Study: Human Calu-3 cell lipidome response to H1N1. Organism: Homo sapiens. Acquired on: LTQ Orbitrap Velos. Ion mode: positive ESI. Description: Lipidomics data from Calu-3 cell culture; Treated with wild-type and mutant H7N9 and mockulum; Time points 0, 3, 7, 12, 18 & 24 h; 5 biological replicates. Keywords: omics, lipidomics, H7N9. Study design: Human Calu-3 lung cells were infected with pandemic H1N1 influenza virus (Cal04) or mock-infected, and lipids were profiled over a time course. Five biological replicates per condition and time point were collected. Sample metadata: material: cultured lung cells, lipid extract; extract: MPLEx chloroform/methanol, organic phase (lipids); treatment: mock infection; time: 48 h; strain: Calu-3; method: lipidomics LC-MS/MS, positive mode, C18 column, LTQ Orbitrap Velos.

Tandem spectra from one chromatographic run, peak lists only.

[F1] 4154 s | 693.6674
Product m/z;Rel. Int.
693.658;8
676.551;4
675.739;100
423.393;3
341.399;2
313.251;34
239.240;3

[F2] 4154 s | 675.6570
Product m/z;Rel. Int.
297.276;4
257.244;3
239.234;3
184.071;2
151.147;2
149.130;3
137.131;5
135.115;6
125.131;8
123.115;12
121.100;7
111.116;49
109.100;24
107.084;2
97.100;100
95.084;33
93.069;3

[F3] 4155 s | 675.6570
Product m/z;Rel. Int.
657.663;9
419.430;100
401.429;57
391.423;5
317.305;3
307.320;3
303.332;4
297.302;5
289.358;4
279.327;3
275.228;4
265.257;3
261.296;4
247.301;3
233.296;3
221.246;2
193.184;3
149.185;3

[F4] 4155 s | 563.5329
Product m/z;Rel. Int.
507.710;69
489.388;93
341.241;43
335.199;57
329.290;43
314.356;36
313.235;100
289.216;65
282.311;42
281.048;61
265.225;55
251.261;96
239.287;100
237.172;62
209.179;65
197.013;74
179.226;64
139.146;53

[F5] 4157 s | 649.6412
Product m/z;Rel. Int.
649.639;90
297.275;51
257.244;26
239.234;78
221.223;15
165.162;10
151.147;7
141.162;14
137.131;22
127.147;13
125.131;11
123.115;41
113.131;21
111.116;33
109.100;73
99.116;37
97.100;68
95.084;100

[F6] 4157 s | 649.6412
Product m/z;Rel. Int.
632.613;7
631.700;19
393.400;99
375.438;100
367.379;7
337.389;61
297.248;59
267.288;28
253.248;43
239.255;52
225.216;23
211.200;31
197.190;40
183.137;40
169.141;39
155.203;29
141.180;23
127.134;12

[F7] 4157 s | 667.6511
Product m/z;Rel. Int.
462.143;17
407.362;26
324.750;20
312.295;100
311.291;94
249.283;21
197.928;19
187.144;25
177.162;28
149.130;37
123.115;40
121.118;20
109.100;50
95.084;48

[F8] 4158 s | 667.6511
Product m/z;Rel. Int.
667.646;100
650.756;7
649.730;35
585.584;11
571.462;10
557.462;9
517.580;11
515.628;7
489.462;11
449.484;8
407.363;10
339.408;6
313.174;7
312.231;12
311.347;16
227.253;6
217.129;7
203.146;8

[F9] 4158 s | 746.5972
Product m/z;Rel. Int.
728.836;4
727.841;4
605.576;10
184.021;100

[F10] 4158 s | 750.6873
Product m/z;Rel. Int.
400.992;4
390.269;2
387.284;12
361.268;7
186.075;10
185.074;26
184.071;100
133.099;2
124.999;3
109.100;2
95.084;3

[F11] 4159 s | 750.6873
Product m/z;Rel. Int.
733.702;85
732.490;60
707.587;32
692.782;16
609.625;17
589.589;49
479.568;7
477.550;7
465.520;12
451.403;52
392.241;11
390.336;100
387.352;44
364.370;71
361.310;16
186.095;12
185.056;21
184.031;72

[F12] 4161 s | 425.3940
Product m/z;Rel. Int.
425.396;100
396.960;2
369.370;3
329.952;3
243.269;2
207.964;2
188.211;2
185.151;7
149.129;2
145.120;10
127.110;38
123.115;3
118.089;2
111.116;5
109.100;18
99.116;6
97.100;9
95.084;13

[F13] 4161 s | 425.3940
Product m/z;Rel. Int.
408.491;10
407.382;28
369.358;9
313.312;9
281.255;100
263.253;71
251.311;9
237.294;8
183.020;11
167.182;8
165.066;9
155.142;30
151.199;11
141.184;23
127.141;43
113.154;24
111.102;21
109.088;13

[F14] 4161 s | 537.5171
Product m/z;Rel. Int.
537.523;87
416.032;19
300.058;25
299.302;46
299.059;20
297.275;13
284.956;14
282.275;100
282.048;22
281.292;23
281.047;20
239.234;21
197.078;22
149.043;26
123.115;22
109.100;32
97.100;19
95.085;44

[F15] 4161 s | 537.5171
Product m/z;Rel. Int.
526.044;20
481.197;26
417.293;23
357.292;14
355.121;32
313.281;12
300.319;17
297.347;26
295.145;15
281.090;100
239.257;99
225.282;24
211.268;15
207.261;35
196.848;12
168.112;14
123.124;33
109.014;9

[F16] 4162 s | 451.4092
Product m/z;Rel. Int.
451.409;61
366.880;5
348.868;4
185.151;3
163.146;3
151.147;3
149.131;4
137.130;3
135.115;8
127.110;14
125.131;10
123.115;7
121.100;4
111.116;52
109.100;21
107.084;3
97.100;100
95.085;22

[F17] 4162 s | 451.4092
Product m/z;Rel. Int.
433.520;14
377.443;37
359.399;12
307.292;100
289.273;70
209.181;9
205.161;16
191.239;13
177.181;13
163.184;18
151.155;11
149.156;12
137.122;13
135.132;21
121.085;20
111.133;11
109.137;21
97.092;15

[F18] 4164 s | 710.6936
Product m/z;Rel. Int.
702.172;8
694.698;5
693.761;100
692.696;41
691.709;5
679.526;4
675.885;45
667.642;4
652.537;7
651.151;5
650.135;5
565.617;5
564.610;6
539.454;4
490.417;4
439.364;5
411.473;4
197.046;10

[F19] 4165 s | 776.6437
Product m/z;Rel. Int.
759.619;6
758.627;4
591.594;13
548.513;3
392.340;2
186.084;4
185.073;8
183.978;100

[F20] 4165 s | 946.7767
Product m/z;Rel. Int.
929.750;45
911.793;4
887.764;4
673.772;2
649.543;11
647.542;17
625.625;6
603.572;5
602.456;2
601.570;100
599.568;4
339.295;3
311.232;5
293.249;2

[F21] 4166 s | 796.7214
Product m/z;Rel. Int.
737.535;12
591.564;5
579.518;7
551.487;33
550.483;25
549.481;7
525.471;8
524.468;7
523.457;14
522.453;11
497.440;17
496.437;18
495.434;7
211.203;5
184.071;100
146.980;9
109.100;9
95.084;11

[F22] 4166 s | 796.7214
Product m/z;Rel. Int.
779.760;28
779.040;5
737.583;18
579.562;25
578.592;15
577.606;3
551.546;100
550.588;74
549.609;21
525.530;28
524.520;26
523.540;40
522.530;29
521.539;8
497.506;54
496.527;58
495.553;21
184.048;4

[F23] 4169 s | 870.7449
Product m/z;Rel. Int.
853.801;100
835.817;11
625.575;17
603.580;7
601.589;11
599.478;13
597.580;20
577.565;6
575.572;16
573.536;10
571.443;20
549.511;91
547.588;9
523.562;12
313.236;3
287.332;4
269.320;3
184.111;3

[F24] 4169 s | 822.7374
Product m/z;Rel. Int.
605.534;20
577.503;79
576.499;59
551.487;96
550.483;87
549.479;41
523.456;99
522.453;100
521.450;32
265.249;20
237.219;17
184.071;96
135.115;18
123.116;21
121.100;20
109.100;29
97.100;21
95.084;42

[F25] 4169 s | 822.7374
Product m/z;Rel. Int.
805.704;76
763.545;6
605.644;18
604.599;12
579.517;5
577.548;75
576.546;54
575.561;15
551.499;88
550.504;79
549.525;39
548.498;11
547.610;4
538.604;6
537.605;4
523.506;99
522.505;100
521.496;32

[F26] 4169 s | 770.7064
Product m/z;Rel. Int.
711.522;5
553.501;4
525.471;19
524.467;12
523.462;4
497.440;10
496.437;11
495.433;3
184.071;100

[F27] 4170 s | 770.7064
Product m/z;Rel. Int.
753.068;2
711.625;8
553.517;25
552.538;10
551.529;4
525.543;100
524.520;78
523.493;22
498.116;2
497.454;51
496.493;53
495.493;16
183.983;5

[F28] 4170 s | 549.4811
Product m/z;Rel. Int.
549.481;100
265.250;8
247.239;3
239.234;3
237.219;4
219.208;2
211.203;8
163.146;2
151.146;2
149.131;4
137.131;5
135.115;7
123.116;8
121.100;6
111.116;5
109.100;12
97.100;8
95.085;16

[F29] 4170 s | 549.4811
Product m/z;Rel. Int.
475.433;18
321.329;25
313.271;15
293.252;9
285.220;14
265.250;100
247.295;21
239.225;27
237.174;44
219.124;9
211.164;53
163.087;6
151.038;6
149.091;9
137.140;10
135.023;19
123.059;9
121.099;7

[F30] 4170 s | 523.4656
Product m/z;Rel. Int.
523.462;13
239.234;4
211.203;8
151.146;3
137.131;12
135.115;4
123.115;28
121.100;5
111.116;12
110.103;3
109.100;62
97.100;22
96.088;4
95.085;100
93.069;3

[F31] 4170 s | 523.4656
Product m/z;Rel. Int.
295.342;3
266.268;8
265.169;4
239.158;99
238.203;9
237.229;5
221.263;8
212.142;3
211.141;100
193.146;8
165.105;6
151.079;7
139.144;4
137.058;18
125.057;4
123.042;18
111.149;5
109.090;11

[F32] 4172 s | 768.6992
Product m/z;Rel. Int.
709.536;13
551.594;16
523.487;100
495.496;65
467.568;3

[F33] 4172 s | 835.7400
Product m/z;Rel. Int.
823.045;23
819.690;45
793.813;50
778.704;43
777.726;100
712.726;23
654.511;22
633.503;31
609.610;27
607.676;40
583.615;31
571.613;21
569.563;29
562.675;41
555.409;32
545.562;23
517.616;27
493.291;22

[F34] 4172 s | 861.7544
Product m/z;Rel. Int.
784.804;19
595.445;21
581.218;21
518.987;15
320.666;17
318.228;17
303.041;19
216.985;18
202.178;18
196.094;25
187.002;17
184.071;100
101.858;16

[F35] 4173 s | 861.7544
Product m/z;Rel. Int.
844.861;13
804.949;8
732.504;10
634.793;100
633.712;45
623.653;12
609.447;16
607.469;27
606.641;37
605.889;62
597.448;14
581.574;56
572.372;13
571.532;17
561.701;8
548.389;13
543.557;28
529.494;9

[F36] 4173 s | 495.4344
Product m/z;Rel. Int.
495.434;100
439.198;11
383.136;5
239.234;7
211.203;30
193.192;4
183.172;17
165.162;4
151.146;3
137.131;14
125.131;2
123.115;35
111.116;15
109.100;71
99.079;2
97.100;23
95.085;92

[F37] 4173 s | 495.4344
Product m/z;Rel. Int.
495.434;100
478.063;1
440.296;2
439.221;17
383.066;1
285.241;1
239.186;19
211.109;47
193.165;1
183.176;17
151.113;2
137.090;8
123.045;8
111.112;4
109.075;7

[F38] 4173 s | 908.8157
Product m/z;Rel. Int.
311.290;12
283.260;14
255.229;2
186.075;3
185.075;11
184.071;100
124.998;8
121.100;2
109.100;2
98.983;2
95.084;3

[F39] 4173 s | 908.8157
Product m/z;Rel. Int.
891.734;20
890.808;100
880.973;13
865.678;13
851.721;12
849.652;81
848.552;16
714.512;12
627.683;14
626.546;37
625.825;27
609.793;13
563.636;50
549.516;13
476.184;13
311.282;34
283.309;46
183.983;22

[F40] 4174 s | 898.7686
Product m/z;Rel. Int.
881.769;100
863.756;5
653.617;5
627.581;10
626.596;7
625.590;7
603.649;4
601.589;6
599.522;14
598.548;7
579.636;3
577.519;22
576.533;20
575.569;11
551.524;8
550.580;11
549.609;4
183.991;10

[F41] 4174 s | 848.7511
Product m/z;Rel. Int.
577.503;100
576.499;62
575.494;29
549.472;64
548.468;57
547.464;17
265.249;12
238.222;13
237.219;14
184.071;43
136.119;8
135.115;27
123.116;14
122.103;7
121.100;23
109.100;24
97.100;16
95.085;22

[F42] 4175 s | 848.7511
Product m/z;Rel. Int.
831.786;57
830.807;2
813.794;4
605.637;7
604.603;6
603.598;4
579.598;7
578.607;5
577.572;100
576.555;72
575.587;28
574.579;2
551.591;2
549.549;71
548.527;57
547.518;18
538.596;3

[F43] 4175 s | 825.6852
Product m/z;Rel. Int.
825.685;100
625.508;2
603.527;2
597.477;7
575.496;7
571.462;10
569.447;3
549.481;10
547.465;3
543.431;11
521.449;11
265.249;1
237.218;1
184.071;3
135.115;1
121.100;1
109.100;1
95.085;2

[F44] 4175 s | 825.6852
Product m/z;Rel. Int.
766.706;4
625.594;19
599.577;10
597.567;69
575.611;8
572.529;3
571.550;100
569.575;28
549.582;12
547.553;2
543.547;100
521.559;10

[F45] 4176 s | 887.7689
Product m/z;Rel. Int.
887.756;100
659.549;2
633.534;6
631.518;5
605.506;3
185.074;5
184.071;46
124.999;1

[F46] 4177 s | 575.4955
Product m/z;Rel. Int.
575.497;48
265.249;18
247.239;11
237.218;21
219.208;14
163.146;14
149.131;34
139.110;10
137.131;20
135.115;77
123.115;35
121.100;86
111.116;23
109.100;62
107.084;28
97.100;54
95.085;100
93.069;28

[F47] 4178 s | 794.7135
Product m/z;Rel. Int.
777.738;21
605.558;2
577.536;30
551.497;7
549.469;100
523.475;71
521.529;71
495.473;63
493.473;2

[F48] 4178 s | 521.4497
Product m/z;Rel. Int.
521.449;100
265.249;8
237.218;14
219.208;10
211.203;14
183.172;11
149.131;16
139.110;5
137.131;16
135.115;37
123.115;31
121.100;39
111.116;17
109.100;62
107.084;10
97.100;32
95.085;87
93.069;10

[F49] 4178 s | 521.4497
Product m/z;Rel. Int.
447.515;17
321.277;12
313.301;13
293.242;15
285.258;46
265.248;69
257.206;10
247.270;18
237.182;100
219.183;26
211.172;62
209.188;13
183.143;30
149.094;15
137.077;16
135.069;19
123.126;14
121.058;17

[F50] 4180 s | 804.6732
Product m/z;Rel. Int.
786.751;70
688.649;6
604.740;31
603.611;10
578.532;12
576.558;100
575.563;58
550.606;69
549.610;33
548.530;40
547.567;26
522.479;45
521.545;20
520.625;7
519.547;8
474.368;8
391.407;5
184.089;8

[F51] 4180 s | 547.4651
Product m/z;Rel. Int.
547.465;100
265.250;3
237.218;14
219.208;7
209.188;3
191.177;2
163.146;3
149.131;7
137.131;5
135.115;14
123.115;8
121.100;14
111.116;4
109.100;11
107.084;3
97.100;8
95.085;14
93.069;3

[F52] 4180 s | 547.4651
Product m/z;Rel. Int.
473.523;27
339.257;15
319.292;21
311.213;51
293.265;18
265.179;24
263.183;13
247.247;10
237.133;100
219.162;30
211.168;9
209.181;16
191.100;10
163.052;9
149.138;13
137.021;7
135.037;19
121.047;13

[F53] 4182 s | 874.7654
Product m/z;Rel. Int.
605.534;8
603.520;43
602.515;29
577.503;30
576.500;28
575.490;60
574.484;38
573.480;10
265.250;9
185.075;17
184.071;100
137.131;8
135.115;14
123.115;14
121.100;15
109.100;19
97.100;11
95.085;24

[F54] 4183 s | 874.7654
Product m/z;Rel. Int.
857.746;100
839.772;9
619.615;3
605.584;16
604.577;13
603.559;54
602.565;35
601.577;11
577.544;29
576.562;28
575.523;81
574.529;40
573.570;13
571.607;4
550.567;3
538.562;5
537.624;3
535.542;3

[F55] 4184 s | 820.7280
Product m/z;Rel. Int.
603.526;9
577.514;14
575.495;62
549.480;100
547.465;61
523.465;27
521.450;69
265.249;12
239.234;8
237.218;14
211.203;10
135.115;14
123.115;15
121.100;15
111.115;8
109.100;23
97.100;13
95.084;29

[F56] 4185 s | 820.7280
Product m/z;Rel. Int.
803.764;19
603.576;8
577.572;16
575.533;49
549.520;100
547.534;44
523.522;27
521.504;54

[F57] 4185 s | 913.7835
Product m/z;Rel. Int.
913.775;100
844.267;2
749.252;2
717.994;2
659.554;3
633.535;5
631.519;3
563.493;2
469.517;2
400.988;2
338.127;2
320.949;2
226.107;2
211.899;2
185.074;8
184.071;73
124.999;2
97.100;2

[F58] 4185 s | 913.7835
Product m/z;Rel. Int.
896.736;12
896.102;10
895.002;55
886.617;9
883.002;10
879.176;13
723.769;9
685.665;17
659.739;36
658.543;17
657.708;42
633.625;100
632.605;12
631.629;58
630.545;13
613.573;11
585.817;28
576.567;15

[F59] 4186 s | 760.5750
Product m/z;Rel. Int.
755.393;67
742.944;76
741.970;79
714.658;19
701.500;19
667.089;18
593.350;29
551.443;53
532.876;27
531.513;28
524.668;43
506.612;21
478.497;23
475.281;17
204.228;39
202.083;20
194.199;17
184.093;100

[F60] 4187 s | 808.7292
Product m/z;Rel. Int.
753.633;100
749.457;98
745.790;62
510.103;68
459.167;50
297.120;21
279.161;93
